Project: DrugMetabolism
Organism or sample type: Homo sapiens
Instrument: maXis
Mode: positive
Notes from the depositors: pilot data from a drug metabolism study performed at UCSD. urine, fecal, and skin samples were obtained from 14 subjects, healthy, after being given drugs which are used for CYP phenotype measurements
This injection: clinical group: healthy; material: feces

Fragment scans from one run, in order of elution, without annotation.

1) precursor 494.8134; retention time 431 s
MAIN PEAKS:
318.7948 336.8042 363.7920 381.7970 424.8083 426.7960 444.8194 471.7967 487.8124 489.8094 490.8278
OTHER PEAKS:
121.0996 148.0705 175.1451 179.9771 301.8059 319.7957 493.2285

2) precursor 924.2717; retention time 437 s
MAIN PEAKS:
285.0092 299.0638 355.0702 356.0652 357.0648 359.0286 371.0993 372.0990 373.0924 429.0949 430.0815 445.1210 503.1063
OTHER PEAKS:
225.0447 297.0888 360.0307 447.1212 924.2630

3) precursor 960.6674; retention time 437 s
MAIN PEAKS:
157.1041 157.1272 186.1259 210.9982 226.0461 285.0098 313.2020 355.0571 358.2659 447.2956 456.3248 717.4993 795.5469 802.9550 871.5714 958.1825 958.6956 960.6643

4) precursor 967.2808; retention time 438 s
MAIN PEAKS:
223.0594 239.0931 299.0612 355.0687 356.0734 357.0682 359.0327 371.1028 372.1019 373.0931 429.0906 430.0919 431.0902 445.1176 446.1189 951.2633
OTHER PEAKS:
300.0601 447.1186

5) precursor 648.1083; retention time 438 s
MAIN PEAKS:
117.0856 204.1614 337.1019 648.1110
OTHER PEAKS:
82.0286 108.0757 186.1152 195.1499 211.0290 235.9224 261.1292 267.1845 284.1757 295.6837 325.8814 389.2512 469.0302 548.9286

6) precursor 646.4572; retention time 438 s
MAIN PEAKS:
99.0769 108.0796 117.0854 131.0902 134.0366 137.1105 203.0899 204.1538 233.1060 244.1726 267.1714 291.2139 337.1093 359.2425 380.2516 416.0115 467.3131 640.7749

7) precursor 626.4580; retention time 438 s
MAIN PEAKS:
623.0350 624.0358
OTHER PEAKS:
99.0782 108.0802 117.0864 166.1255 175.1325 267.9399 271.9962 320.0818 352.9565 365.1425 395.9725 539.9828 541.0106 558.0079 559.0298 622.0299

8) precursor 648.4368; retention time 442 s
MAIN PEAKS:
117.0847 137.1018 337.1053 648.4440
OTHER PEAKS:
108.0837 115.9580 175.1280 193.7720 214.1183 224.1672 234.1523 262.1392 333.1095 379.2343 503.3147 531.3171 626.8986 643.1987

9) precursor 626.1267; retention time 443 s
MAIN PEAKS:
117.0863 623.0345
OTHER PEAKS:
87.0403 99.0758 108.0786 115.0680 137.1038 166.1273 175.1287 233.1750 245.9396 285.9455 290.9265 349.2580 425.3094 541.3905 622.0277 624.0291

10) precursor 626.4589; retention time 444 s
MAIN PEAKS:
108.0809 117.0870 175.1324 623.0302 624.0302
OTHER PEAKS:
137.1042 157.1225 166.1253 173.1143 204.1525 233.1734 248.9254 291.2167 337.1168 478.9972 541.0114 559.0145 622.0345

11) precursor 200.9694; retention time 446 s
MAIN PEAKS:
153.9460 182.9643 200.9711
OTHER PEAKS:
103.9442 125.9569 130.9342 142.9291 152.9568 154.0852 155.9700 156.9790 157.0858 159.9441 160.9456 177.9524 179.9768 186.1126

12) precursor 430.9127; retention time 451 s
MAIN PEAKS:
90.9701 158.9619 226.9516
OTHER PEAKS:
92.9757 149.0681 184.8655 190.8929 191.0855 226.9185 227.9482 292.0385 292.9274 308.8983 311.2885 324.1023 362.9428 365.1378

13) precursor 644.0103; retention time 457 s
MAIN PEAKS:
644.0082
OTHER PEAKS:
149.0544 253.9968 349.2262 408.1821 462.3022 480.7072 490.7372 540.7310 542.6995 562.1824 570.7607 578.6615 592.9935 597.0760 599.8560 603.6554 619.2339
